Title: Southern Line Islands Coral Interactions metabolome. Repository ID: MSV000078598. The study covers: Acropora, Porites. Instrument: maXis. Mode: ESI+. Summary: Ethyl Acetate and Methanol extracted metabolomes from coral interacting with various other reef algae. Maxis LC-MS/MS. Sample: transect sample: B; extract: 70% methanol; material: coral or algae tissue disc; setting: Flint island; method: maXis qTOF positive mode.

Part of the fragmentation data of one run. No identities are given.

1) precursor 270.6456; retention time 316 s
Product m/z | RelativeIntensity
:--- | :---
107.084 | 43
109.099 | 47
113.057 | 39
145.102 | 42
180.079 | 38
186.084 | 40
210.116 | 40
213.107 | 67
222.144 | 40
224.110 | 40
225.097 | 41
235.130 | 59
244.130 | 100
248.993 | 49

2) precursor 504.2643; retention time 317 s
Product m/z | RelativeIntensity
:--- | :---
126.049 | 27
242.181 | 28
254.177 | 29
255.184 | 27
293.171 | 27
310.236 | 34
376.991 | 39
381.227 | 27
409.883 | 29
442.462 | 34
466.817 | 32
483.298 | 31
486.251 | 43
504.260 | 100

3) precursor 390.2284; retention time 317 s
Product m/z | RelativeIntensity
:--- | :---
49.050 | 30
149.022 | 42
163.077 | 23
188.966 | 28
202.081 | 29
241.101 | 29
258.191 | 23
260.200 | 100
261.197 | 35
307.364 | 23
314.867 | 32
323.247 | 24
372.227 | 27
390.223 | 61

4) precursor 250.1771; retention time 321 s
Product m/z | RelativeIntensity
:--- | :---
97.097 | 29
115.023 | 38
121.025 | 29
136.897 | 26
149.057 | 100
165.937 | 31
175.111 | 27
191.029 | 28
192.880 | 27
216.937 | 47
219.000 | 31
219.085 | 29
232.073 | 30
232.920 | 30

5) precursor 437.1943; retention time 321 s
Product m/z | RelativeIntensity
:--- | :---
149.132 | 40
176.039 | 41
177.037 | 39
183.060 | 40
243.028 | 42
288.228 | 38
310.208 | 40
311.015 | 40
318.910 | 39
343.823 | 42
349.866 | 43
398.877 | 47
435.154 | 39
437.194 | 100

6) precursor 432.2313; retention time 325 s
Product m/z | RelativeIntensity
:--- | :---
112.020 | 27
115.055 | 28
127.036 | 53
185.117 | 22
223.116 | 24
250.226 | 25
252.131 | 24
279.229 | 37
301.168 | 28
303.188 | 25
312.174 | 28
329.163 | 100
330.256 | 23
360.825 | 25

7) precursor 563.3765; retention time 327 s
Product m/z | RelativeIntensity
:--- | :---
209.114 | 5
343.188 | 6
382.352 | 5
389.908 | 5
405.816 | 5
408.833 | 5
433.507 | 5
486.586 | 5
510.831 | 5
522.959 | 5
560.340 | 6
561.328 | 7
561.362 | 7
563.376 | 100

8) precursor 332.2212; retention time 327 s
Product m/z | RelativeIntensity
:--- | :---
136.073 | 21
138.167 | 22
152.100 | 25
164.107 | 29
195.088 | 59
201.078 | 20
201.898 | 28
208.094 | 78
209.964 | 21
213.881 | 20
222.111 | 41
260.201 | 37
291.886 | 21
332.220 | 100

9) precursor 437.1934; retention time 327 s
Product m/z | RelativeIntensity
:--- | :---
88.934 | 24
135.003 | 28
155.104 | 24
190.158 | 27
224.104 | 25
235.099 | 28
237.079 | 24
256.764 | 52
288.952 | 24
289.192 | 24
323.143 | 23
341.123 | 26
361.865 | 24
437.194 | 100

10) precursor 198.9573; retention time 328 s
Product m/z | RelativeIntensity
:--- | :---
81.919 | 76
93.070 | 32
115.062 | 32
120.953 | 55
122.951 | 39
132.953 | 41
138.949 | 100
156.967 | 34
158.071 | 47
158.965 | 58
165.079 | 48
169.077 | 38
171.031 | 35
174.972 | 57

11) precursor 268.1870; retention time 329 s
Product m/z | RelativeIntensity
:--- | :---
93.068 | 62
98.985 | 92
131.001 | 58
154.062 | 57
183.107 | 57
185.016 | 54
197.121 | 100
198.955 | 60
201.072 | 89
210.122 | 54
218.017 | 65
239.116 | 65
248.127 | 61
249.952 | 65

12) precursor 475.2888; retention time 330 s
Product m/z | RelativeIntensity
:--- | :---
142.943 | 73
249.150 | 57
250.176 | 90
272.916 | 91
318.874 | 66
319.920 | 67
338.173 | 75
355.174 | 70
371.178 | 61
420.081 | 70
429.281 | 100
450.829 | 67
469.267 | 81
473.286 | 63

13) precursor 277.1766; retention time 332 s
Product m/z | RelativeIntensity
:--- | :---
116.937 | 59
117.958 | 45
130.997 | 59
131.012 | 65
150.088 | 43
164.928 | 65
179.031 | 48
187.110 | 43
187.987 | 52
203.910 | 59
232.926 | 47
234.955 | 100
239.167 | 48
262.069 | 45

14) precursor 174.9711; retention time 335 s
Product m/z | RelativeIntensity
:--- | :---
117.066 | 54
120.999 | 43
130.932 | 19
138.962 | 100
140.963 | 39
142.057 | 38
152.955 | 34
153.066 | 43
156.959 | 81
157.955 | 45

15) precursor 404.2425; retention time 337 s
Product m/z | RelativeIntensity
:--- | :---
113.025 | 15
117.056 | 16
140.052 | 19
145.049 | 67
230.136 | 16
247.951 | 16
260.196 | 100
261.199 | 21
293.131 | 16
301.138 | 23
328.875 | 16
370.200 | 17
393.208 | 17
404.242 | 33

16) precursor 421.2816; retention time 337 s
Product m/z | RelativeIntensity
:--- | :---
96.077 | 48
187.123 | 47
245.076 | 51
245.216 | 47
260.194 | 46
262.250 | 100
263.259 | 48
276.346 | 48
278.122 | 49
279.142 | 49
338.858 | 50
361.236 | 55
378.856 | 47
419.277 | 49

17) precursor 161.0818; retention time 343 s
Product m/z | RelativeIntensity
:--- | :---
96.025 | 44
101.952 | 46
106.962 | 46
107.071 | 42
117.064 | 50
118.965 | 48
123.043 | 63
124.055 | 54
126.967 | 44
129.070 | 49
133.976 | 48
138.016 | 100
144.944 | 53
154.978 | 43

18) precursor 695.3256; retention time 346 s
Product m/z | RelativeIntensity
:--- | :---
95.083 | 21
110.107 | 24
159.121 | 21
215.181 | 21
243.201 | 20
345.778 | 20
355.119 | 24
357.155 | 23
365.140 | 19
564.770 | 22
570.052 | 21
577.982 | 22
591.212 | 21
695.316 | 100

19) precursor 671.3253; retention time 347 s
Product m/z | RelativeIntensity
:--- | :---
121.099 | 20
129.091 | 26
175.156 | 20
183.957 | 22
187.153 | 20
223.092 | 22
229.198 | 21
241.216 | 26
259.193 | 22
349.229 | 29
356.704 | 24
437.189 | 24
517.036 | 23
671.325 | 100

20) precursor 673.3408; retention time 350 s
Product m/z | RelativeIntensity
:--- | :---
102.126 | 66
103.038 | 52
127.039 | 86
161.130 | 81
187.113 | 51
197.135 | 54
215.171 | 58
241.198 | 100
257.196 | 82
261.224 | 53
353.256 | 99
481.571 | 53
483.854 | 53
595.795 | 64

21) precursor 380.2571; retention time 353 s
Product m/z | RelativeIntensity
:--- | :---
111.043 | 21
121.063 | 100
122.081 | 23
147.030 | 27
158.998 | 31
191.139 | 21
214.038 | 25
220.097 | 23
245.003 | 23
250.000 | 21
260.198 | 65
261.215 | 25
281.900 | 30
308.934 | 22

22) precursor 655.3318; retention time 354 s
Product m/z | RelativeIntensity
:--- | :---
123.075 | 48
135.003 | 45
145.098 | 64
149.090 | 40
157.099 | 40
170.103 | 40
173.136 | 45
213.168 | 40
215.178 | 44
233.147 | 59
237.223 | 41
331.226 | 100
415.443 | 41
439.200 | 55

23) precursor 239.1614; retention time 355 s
Product m/z | RelativeIntensity
:--- | :---
105.074 | 59
111.041 | 50
121.047 | 47
125.055 | 36
128.028 | 39
133.065 | 41
133.833 | 48
150.127 | 41
171.047 | 39
171.100 | 100
184.105 | 41
185.041 | 92
187.093 | 48
219.023 | 45

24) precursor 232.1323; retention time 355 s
Product m/z | RelativeIntensity
:--- | :---
58.915 | 21
79.942 | 26
116.060 | 38
117.051 | 20
128.063 | 23
129.064 | 25
143.100 | 22
150.066 | 21
172.074 | 23
175.096 | 23
182.090 | 30
187.036 | 36
188.069 | 100
202.089 | 36

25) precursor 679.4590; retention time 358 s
Product m/z | RelativeIntensity
:--- | :---
121.107 | 23
173.130 | 13
243.212 | 11
260.206 | 11
261.219 | 18
262.220 | 16
301.146 | 11
353.718 | 12
437.189 | 12
438.194 | 11
477.100 | 12
526.565 | 12
548.023 | 11
679.456 | 100

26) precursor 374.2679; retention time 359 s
Product m/z | RelativeIntensity
:--- | :---
108.076 | 17
115.073 | 16
117.073 | 16
150.088 | 21
155.080 | 17
175.016 | 15
194.079 | 15
260.200 | 66
260.246 | 24
292.189 | 16
306.211 | 18
324.171 | 15
324.863 | 17
374.269 | 100

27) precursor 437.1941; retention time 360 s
Product m/z | RelativeIntensity
:--- | :---
124.038 | 20
130.996 | 22
140.048 | 20
199.895 | 19
227.100 | 20
234.088 | 21
247.103 | 22
255.083 | 21
273.183 | 21
350.871 | 23
355.225 | 20
386.144 | 19
435.200 | 19
437.193 | 100

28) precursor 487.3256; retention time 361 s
Product m/z | RelativeIntensity
:--- | :---
105.070 | 17
110.099 | 17
133.084 | 22
140.081 | 16
184.086 | 29
185.084 | 22
226.117 | 20
271.131 | 22
368.881 | 17
417.040 | 31
446.302 | 18
449.204 | 21
469.324 | 18
487.326 | 100

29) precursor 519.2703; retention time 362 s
Product m/z | RelativeIntensity
:--- | :---
183.962 | 14
184.072 | 47
199.171 | 14
271.128 | 100
272.135 | 23
322.102 | 14
353.115 | 14
358.389 | 13
366.845 | 13
409.863 | 16
418.263 | 16
453.949 | 15
502.292 | 13
513.190 | 16

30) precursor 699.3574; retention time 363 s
Product m/z | RelativeIntensity
:--- | :---
131.075 | 16
177.129 | 17
205.117 | 18
207.109 | 15
305.180 | 15
334.832 | 15
336.239 | 18
453.165 | 16
482.965 | 17
483.052 | 16
499.574 | 18
528.494 | 15
603.221 | 15
699.351 | 100

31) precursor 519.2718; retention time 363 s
Product m/z | RelativeIntensity
:--- | :---
127.104 | 10
148.115 | 11
164.922 | 10
177.110 | 11
184.071 | 43
213.072 | 10
219.108 | 9
222.928 | 9
250.131 | 11
271.128 | 100
323.010 | 10
335.040 | 10
405.494 | 10
504.976 | 10

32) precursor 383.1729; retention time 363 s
Product m/z | RelativeIntensity
:--- | :---
121.100 | 24
133.045 | 20
133.084 | 24
195.100 | 20
221.116 | 20
228.052 | 40
233.029 | 23
241.141 | 20
271.128 | 100
272.130 | 24
302.144 | 38
303.139 | 37
303.198 | 22
381.126 | 22

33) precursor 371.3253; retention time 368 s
Product m/z | RelativeIntensity
:--- | :---
91.053 | 16
111.116 | 15
136.930 | 13
151.073 | 18
180.951 | 15
211.199 | 15
247.889 | 16
261.110 | 14
263.977 | 14
268.261 | 100
269.267 | 37
276.039 | 20
291.185 | 14
369.252 | 16

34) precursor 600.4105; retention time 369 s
Product m/z | RelativeIntensity
:--- | :---
104.104 | 15
115.037 | 14
132.102 | 14
201.163 | 13
233.090 | 13
252.156 | 14
291.119 | 16
308.087 | 17
398.852 | 13
421.240 | 17
513.254 | 14
582.397 | 100
582.454 | 20
583.399 | 38

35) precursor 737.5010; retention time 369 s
Product m/z | RelativeIntensity
:--- | :---
131.048 | 15
149.100 | 18
156.989 | 15
268.237 | 15
301.177 | 16
304.082 | 15
335.202 | 15
408.289 | 16
438.200 | 15
464.261 | 15
495.375 | 17
537.169 | 15
619.333 | 18
737.498 | 100

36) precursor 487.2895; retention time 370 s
Product m/z | RelativeIntensity
:--- | :---
95.044 | 31
177.010 | 31
196.107 | 38
242.282 | 50
293.022 | 34
299.194 | 34
305.215 | 35
310.183 | 33
333.184 | 31
358.164 | 34
385.221 | 33
388.470 | 35
484.361 | 35
487.283 | 100

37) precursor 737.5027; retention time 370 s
Product m/z | RelativeIntensity
:--- | :---
241.064 | 21
356.226 | 18
357.151 | 19
367.204 | 18
383.114 | 20
391.201 | 19
397.113 | 22
439.102 | 24
455.018 | 21
506.996 | 22
571.130 | 19
628.111 | 23
641.098 | 19
737.500 | 100

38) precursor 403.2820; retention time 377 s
Product m/z | RelativeIntensity
:--- | :---
133.105 | 40
135.082 | 42
144.079 | 100
145.102 | 57
147.116 | 33
147.953 | 30
171.110 | 30
171.141 | 40
182.032 | 31
185.128 | 31
221.911 | 43
252.119 | 36
257.118 | 32
260.203 | 55

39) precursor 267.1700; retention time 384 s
Product m/z | RelativeIntensity
:--- | :---
77.909 | 22
91.066 | 30
98.984 | 100
124.937 | 18
129.076 | 20
133.064 | 18
134.971 | 21
152.953 | 18
153.071 | 23
156.172 | 17
158.189 | 20
210.977 | 18
212.939 | 24
247.181 | 23

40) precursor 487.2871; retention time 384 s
Product m/z | RelativeIntensity
:--- | :---
108.014 | 31
147.029 | 27
157.101 | 26
221.105 | 26
261.104 | 29
261.133 | 28
265.136 | 26
288.113 | 29
364.848 | 26
383.165 | 27
394.820 | 26
410.827 | 28
448.875 | 29
487.287 | 100

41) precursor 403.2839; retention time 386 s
Product m/z | RelativeIntensity
:--- | :---
121.102 | 100
143.086 | 35
159.121 | 33
186.234 | 37
202.178 | 60
212.121 | 35
233.093 | 48
254.981 | 34
283.258 | 52
291.106 | 36
309.116 | 38
310.994 | 35
317.142 | 70
335.154 | 43

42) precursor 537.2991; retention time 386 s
Product m/z | RelativeIntensity
:--- | :---
211.266 | 24
216.181 | 25
233.092 | 42
260.163 | 23
283.178 | 25
287.101 | 27
289.150 | 86
307.169 | 27
359.118 | 23
371.025 | 28
375.151 | 25
406.181 | 24
420.702 | 23
537.302 | 100

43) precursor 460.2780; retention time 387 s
Product m/z | RelativeIntensity
:--- | :---
120.966 | 25
174.070 | 27
230.141 | 40
279.113 | 26
286.195 | 34
287.205 | 35
317.135 | 30
342.261 | 31
354.158 | 27
397.209 | 25
399.219 | 28
417.237 | 100
418.241 | 48
419.287 | 26

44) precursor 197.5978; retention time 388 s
Product m/z | RelativeIntensity
:--- | :---
107.011 | 57
129.063 | 32
137.009 | 34
138.066 | 67
147.074 | 55
148.047 | 32
156.080 | 93
156.971 | 31
165.084 | 51
168.078 | 44
173.015 | 33
174.968 | 73
177.084 | 100
186.104 | 47

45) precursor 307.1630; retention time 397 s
Product m/z | RelativeIntensity
:--- | :---
105.064 | 76
116.937 | 80
127.066 | 76
133.861 | 67
136.930 | 100
141.036 | 77
145.069 | 74
163.072 | 74
184.081 | 65
193.081 | 74
194.916 | 70
199.115 | 80
203.942 | 80
305.218 | 70

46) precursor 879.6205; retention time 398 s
Product m/z | RelativeIntensity
:--- | :---
256.056 | 4
289.252 | 5
300.669 | 5
306.339 | 6
397.268 | 11
399.282 | 5
422.296 | 21
440.158 | 5
440.310 | 100
441.312 | 13
442.317 | 9
462.291 | 8
484.278 | 5
701.904 | 6

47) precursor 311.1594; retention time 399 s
Product m/z | RelativeIntensity
:--- | :---
119.083 | 32
120.916 | 36
130.077 | 42
133.006 | 36
135.114 | 32
136.931 | 100
154.938 | 72
161.131 | 36
166.997 | 39
211.150 | 33
227.940 | 40
227.976 | 41
249.131 | 42
261.947 | 40

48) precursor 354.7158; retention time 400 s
Product m/z | RelativeIntensity
:--- | :---
135.075 | 32
157.116 | 33
161.971 | 35
173.086 | 30
177.131 | 30
181.085 | 30
184.137 | 30
200.127 | 43
224.124 | 31
242.141 | 36
242.283 | 100
287.211 | 33
312.248 | 36
342.123 | 32

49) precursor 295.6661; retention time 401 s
Product m/z | RelativeIntensity
:--- | :---
48.916 | 73
122.101 | 67
137.097 | 66
141.041 | 69
143.082 | 100
148.006 | 86
150.049 | 78
159.050 | 71
165.012 | 66
184.074 | 70
198.142 | 85
201.999 | 66
205.017 | 67
280.080 | 88

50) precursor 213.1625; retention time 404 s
Product m/z | RelativeIntensity
:--- | :---
90.068 | 31
103.051 | 35
120.960 | 31
128.062 | 100
129.070 | 34
131.081 | 30
141.069 | 33
143.082 | 48
145.104 | 27
153.071 | 30
155.082 | 28
156.092 | 30
170.966 | 29
172.111 | 30

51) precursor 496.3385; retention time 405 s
Product m/z | RelativeIntensity
:--- | :---
104.106 | 46
116.105 | 58
184.072 | 100
196.071 | 22
214.062 | 47
236.149 | 18
336.181 | 19
399.207 | 18
417.213 | 19
476.708 | 18
477.739 | 19
478.268 | 21
480.373 | 23
482.358 | 17

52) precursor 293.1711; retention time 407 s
Product m/z | RelativeIntensity
:--- | :---
104.106 | 63
127.005 | 37
128.057 | 45
136.930 | 74
137.130 | 38
140.977 | 40
176.980 | 40
183.946 | 42
184.077 | 100
200.038 | 44
212.054 | 54
213.000 | 44
213.997 | 41
280.071 | 42

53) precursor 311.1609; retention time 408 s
Product m/z | RelativeIntensity
:--- | :---
105.068 | 100
115.055 | 62
124.995 | 44
129.075 | 42
143.082 | 44
149.005 | 41
157.039 | 46
163.113 | 47
166.072 | 41
190.160 | 40
196.068 | 44
199.045 | 50
237.986 | 45
254.956 | 41

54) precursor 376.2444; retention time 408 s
Product m/z | RelativeIntensity
:--- | :---
104.109 | 21
109.103 | 20
155.993 | 23
221.119 | 19
261.153 | 47
264.119 | 33
267.159 | 19
279.171 | 37
290.109 | 29
296.057 | 28
328.121 | 40
342.948 | 20
353.687 | 20
376.241 | 100

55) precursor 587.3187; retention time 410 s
Product m/z | RelativeIntensity
:--- | :---
104.104 | 19
133.086 | 32
150.088 | 21
165.086 | 18
209.139 | 22
217.118 | 22
287.998 | 19
320.044 | 19
346.222 | 24
387.122 | 18
419.514 | 19
445.268 | 31
490.761 | 27
587.315 | 100

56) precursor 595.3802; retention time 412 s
Product m/z | RelativeIntensity
:--- | :---
104.108 | 30
178.116 | 13
246.965 | 15
271.132 | 13
281.128 | 13
334.224 | 13
343.078 | 13
445.310 | 14
458.251 | 14
479.285 | 15
491.247 | 15
525.178 | 13
536.283 | 18
595.376 | 100

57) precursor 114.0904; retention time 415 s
Product m/z | RelativeIntensity
:--- | :---
114.090 | 100
114.111 | 39

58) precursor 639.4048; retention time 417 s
Product m/z | RelativeIntensity
:--- | :---
132.098 | 15
143.086 | 14
204.915 | 14
265.120 | 14
339.698 | 16
347.227 | 13
365.133 | 22
369.244 | 18
388.238 | 19
389.197 | 13
440.184 | 14
595.236 | 14
636.432 | 15
639.404 | 100

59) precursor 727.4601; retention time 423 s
Product m/z | RelativeIntensity
:--- | :---
333.143 | 19
371.171 | 10
376.245 | 27
378.234 | 12
428.899 | 12
429.109 | 12
441.196 | 14
452.836 | 10
456.669 | 12
459.203 | 11
530.337 | 11
583.004 | 16
617.196 | 11
727.455 | 100

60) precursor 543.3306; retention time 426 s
Product m/z | RelativeIntensity
:--- | :---
120.964 | 21
188.116 | 21
267.172 | 20
270.316 | 47
273.143 | 44
291.229 | 27
293.170 | 100
294.174 | 26
297.148 | 32
297.177 | 37
297.218 | 22
301.141 | 41
319.098 | 20
541.336 | 24
